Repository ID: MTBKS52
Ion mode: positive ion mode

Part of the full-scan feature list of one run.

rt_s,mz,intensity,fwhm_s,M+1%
996,673.633,4.3e1,6,-
996,676.676,8.4e1,5,-
997,602.551,9.1e1,4,-
997,532.481,7.0e1,3,-
997,520.478,6.2e1,5,-
997,466.450,2.9e1,5,-
997,738.767,2.1e1,5,-
997,341.267,1.8e1,4,-
997,600.530,5.2e1,6,-
997,511.506,4.3e1,10,-
997,705.622,3.4e1,5,-
997,585.474,3.0e1,10,-
997,717.674,2.4e1,4,-
998,149.932,2.3e1,6,-
999,642.594,6.1e1,4,-
999,112.017,3.2e1,5,-
999,103.957,2.7e1,5,-
999,553.555,9.0e1,7,-
999,146.983,5.1e1,8,-
999,760.762,2.8e1,5,-
1000,532.449,5.4e1,4,-
1001,265.968,8.0e1,15,-
1001,688.679,7.8e1,4,-
1001,362.930,7.1e1,7,-
1001,700.674,5.5e1,8,-
1002,612.507,3.5e1,5,-
1002,685.425,3.4e1,4,-
1002,758.731,2.7e1,5,-
1002,609.604,9.0e1,7,-
1002,535.500,5.1e1,5,-
1003,170.094,2.2e1,4,-
1003,406.331,6.7e1,3,-
1003,698.722,3.0e1,3,-
1004,706.731,5.2e1,4,-
1004,583.588,5.1e1,4,-
1004,645.608,5.0e1,4,-
1004,530.815,2.5e1,4,-
1006,546.495,8.0e1,14,-
1006,521.492,4.4e1,4,-
1006,487.385,3.9e1,5,-
1006,802.804,3.2e1,5,-
1007,498.906,6.6e1,3,-
1007,362.930,6.3e1,4,-
1007,469.906,4.0e1,5,-
1007,693.675,3.9e1,3,-
1007,730.704,3.8e1,8,-
1007,712.637,2.9e1,7,-
1008,406.322,7.9e1,4,-
1008,492.444,3.7e1,5,-
1008,640.556,3.3e1,7,-
1008,674.655,8.4e1,5,-
1008,642.593,7.5e1,7,-
1008,476.417,2.5e1,4,-
1009,597.592,7.1e1,5,-
1009,645.611,6.2e1,5,-
1009,572.504,6.1e1,4,-
1009,714.668,4.6e1,4,-
1010,560.519,8.7e1,6,-
1010,443.332,4.1e1,5,-
1010,520.485,7.9e1,5,-
1010,170.098,2.3e1,4,-
1011,510.495,8.5e1,4,-
1011,651.643,8.0e1,9,-
1011,613.568,5.2e1,4,-
1011,570.581,7.1e1,3,-
1011,146.980,4.9e1,2,-
1011,663.468,2.9e1,4,-
1012,682.619,6.0e1,4,-
1012,698.669,5.2e1,4,-
1013,129.990,5.1e1,10,-
1013,484.491,3.5e1,5,-
1013,740.707,3.0e1,5,-
1013,672.637,7.8e1,8,-
1013,103.959,2.2e1,10,-
1014,623.627,9.0e1,5,-
1014,603.548,7.3e1,6,-
1014,589.537,6.8e1,4,-
1014,149.932,2.0e1,4,-
1014,651.634,7.7e1,6,-
1014,558.505,5.6e1,4,-
1014,770.845,3.8e1,6,-
1014,673.584,3.2e1,5,-
1015,362.931,7.6e1,6,-
1015,533.469,4.7e1,4,-
1015,696.610,3.3e1,4,-
1016,341.257,3.1e1,5,-
1016,528.478,2.8e1,3,-
1017,547.483,5.8e1,4,-
1017,726.707,3.4e1,6,-
1018,605.891,3.1e1,4,-
1018,491.428,2.7e1,4,-
1018,485.371,2.3e1,5,-
1018,577.541,8.0e1,4,-
1018,838.802,3.1e1,3,-
1019,572.516,6.5e1,4,-
1019,265.970,9.1e1,3,-
1019,338.783,6.3e1,3,-
1019,340.969,2.4e1,3,-
1021,700.665,8.0e1,10,-
1021,487.371,7.9e1,3,-
